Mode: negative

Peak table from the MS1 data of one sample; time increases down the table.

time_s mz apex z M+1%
920 698.484 1.6e1 - -
920 383.700 1.1e1 - -
920 114.936 5.4e1 - -
920 299.778 2.5e1 - -
920 951.782 1.1e1 - -
921 396.257 2.5e1 - -
921 293.175 2.3e1 - -
921 197.859 2.0e1 - -
921 713.519 1.9e1 - -
921 126.932 1.4e1 - -
921 169.876 1.3e1 - -
921 185.866 9.5e0 - -
921 641.409 3.3e1 - -
921 176.858 1.8e1 - -
922 681.455 5.1e1 - -
922 925.228 2.2e1 - -
922 215.859 1.2e1 - -
922 174.865 4.2e1 - -
922 283.785 1.7e1 - -
923 118.931 3.6e1 - -
923 637.156 2.1e1 - -
923 642.422 1.9e1 - -
924 274.790 4.6e1 - -
924 189.860 1.6e1 - -
924 965.803 4.3e1 - -
925 805.631 2.5e1 - -
925 686.487 2.0e1 - -
925 183.857 1.6e1 - -
926 217.857 2.0e1 - -
926 743.475 2.0e1 - -
926 708.465 1.8e1 - -
926 677.398 1.3e1 - -
926 966.789 4.5e1 - -
926 102.934 2.3e1 - -
927 685.484 4.5e1 - -
927 711.495 4.4e1 - -
927 300.793 1.2e1 - -
927 374.714 2.3e1 - -
927 176.857 1.8e1 - -
928 118.927 2.8e1 - -
928 669.493 2.3e1 - -
929 185.869 1.0e1 - -
929 837.479 2.6e1 - -
930 783.386 2.0e1 - -
930 1105.861 2.0e1 - -
930 325.185 2.3e1 - -
931 572.427 1.8e1 - -
932 1120.873 2.4e1 - -
932 569.400 1.6e1 - -
932 387.693 1.2e1 - -
933 465.345 2.9e1 - -
933 217.856 1.8e1 - -
933 711.483 3.8e1 - -
933 272.791 2.6e1 - -
933 214.863 1.8e1 - -
933 183.860 1.3e1 - -
934 709.481 5.8e1 - -
934 395.259 4.3e1 - -
934 925.216 2.7e1 - -
934 293.180 2.4e1 - -
934 376.711 1.4e1 - -
934 189.854 1.3e1 - -
935 686.491 2.6e1 - -
935 537.326 2.2e1 - -
935 682.449 2.9e1 - -
936 465.334 3.4e1 - -
936 283.782 2.4e1 - -
936 1105.820 1.7e1 - -
936 190.858 1.6e1 - -
936 1119.862 2.9e1 - -
936 102.935 2.6e1 - -
936 374.714 2.5e1 - -
936 134.898 2.3e1 - -
937 965.787 5.1e1 - -
937 684.479 5.0e1 - -
937 710.475 3.4e1 - -
937 276.788 3.0e1 - -
937 669.480 2.6e1 1 68
937 485.278 3.8e1 - -
937 741.472 3.7e1 - -
938 125.931 5.1e1 - -
938 274.788 4.6e1 - -
938 1002.238 1.3e1 - -
939 290.776 1.2e1 - -
940 684.467 5.7e1 - -
940 118.931 3.1e1 - -
940 915.642 1.6e1 - -
940 611.354 9.1e0 - -
940 174.864 3.5e1 - -
940 572.418 1.7e1 - -
940 981.781 1.6e1 - -
941 925.207 2.9e1 - -
941 806.619 2.3e1 - -
941 222.843 1.5e1 - -
942 395.256 3.5e1 - -
942 390.704 1.8e1 - -
942 146.929 1.3e1 - -
942 214.865 9.8e0 - -
942 669.507 2.6e1 - -
942 713.484 1.9e1 - -
942 714.158 1.7e1 - -
942 715.179 9.7e0 - -
943 681.441 5.6e1 - -
943 374.709 2.0e1 - -
943 951.774 1.9e1 - -
944 275.794 1.5e1 - -
944 486.289 1.4e1 - -
944 637.149 1.3e1 - -
944 174.868 3.5e1 - -
945 979.780 4.0e1 - -
945 283.776 2.2e1 - -
945 290.782 1.1e1 - -
946 485.283 4.5e1 - -
946 184.862 3.1e1 - -
946 967.795 2.6e1 - -
946 272.796 1.9e1 - -
946 376.711 1.3e1 - -
947 710.479 3.0e1 - -
947 711.490 2.9e1 - -
947 697.483 2.9e1 - -
947 276.787 2.3e1 - -
947 915.675 1.8e1 - -
947 169.878 1.3e1 - -
947 669.493 2.3e1 - -
947 381.258 1.3e1 - -
948 681.454 5.5e1 - -
948 684.476 5.1e1 - -
948 118.927 3.0e1 - -
948 806.624 2.8e1 - -
948 1105.835 2.2e1 1 98
948 692.524 1.1e1 - -
949 926.239 2.8e1 - -
949 174.864 2.2e1 - -
949 714.168 1.6e1 - -
949 1135.860 1.5e1 - -
949 214.862 1.4e1 - -
950 395.260 3.4e1 - -
950 613.402 3.0e1 - -
950 255.231 2.5e1 - -
950 357.160 4.1e1 - -
950 451.323 3.9e1 - -
950 299.774 1.6e1 - -
950 136.894 1.4e1 - -
951 741.482 2.6e1 - -
951 708.481 1.5e1 - -
951 142.942 1.5e1 - -
951 916.676 1.3e1 - -
951 551.095 1.1e1 - -
952 1147.798 1.0e1 - -
952 405.155 9.3e0 - -
952 485.288 3.8e1 - -
953 217.851 1.5e1 - -
953 1003.265 8.4e0 - -
953 709.474 5.6e1 - -
953 118.933 2.1e1 - -
953 283.779 2.1e1 - -
953 807.454 8.1e0 - -
954 1119.850 5.1e1 - -
954 682.453 2.9e1 - -
954 1121.876 2.3e1 - -
954 479.373 2.3e1 - -
954 118.925 1.6e1 - -
954 160.919 1.4e1 - -
954 141.929 1.3e1 - -
955 805.613 4.1e1 - -
955 691.524 1.9e1 - -
956 980.760 3.2e1 - -
956 197.856 2.0e1 - -
956 1120.870 3.8e1 - -
956 1105.839 2.7e1 - -
956 926.232 2.1e1 - -
957 685.479 4.5e1 - -
957 102.938 2.7e1 - -
957 198.868 2.1e1 - -
957 222.841 2.0e1 - -
957 759.604 1.7e1 - -
957 171.102 1.4e1 - -
958 1133.865 2.9e1 - -
958 627.439 2.8e1 - -
958 916.681 1.2e1 - -
958 184.866 3.8e1 - -
958 981.775 2.1e1 - -
958 499.359 1.8e1 - -
958 145.930 1.5e1 - -
959 283.782 2.7e1 - -
959 217.856 1.6e1 - -
959 641.381 1.4e1 - -
959 201.859 4.4e1 - -
959 134.897 3.6e1 - -
959 1134.840 3.2e1 - -
960 429.183 1.2e1 - -
960 806.618 3.1e1 - -
960 845.630 1.0e1 - -
961 697.488 4.1e1 - -
961 641.397 1.9e1 - -
961 712.479 1.5e1 - -
961 109.938 1.1e1 - -
961 126.931 1.0e1 - -
962 451.326 5.8e1 - -
962 707.487 2.1e1 - -
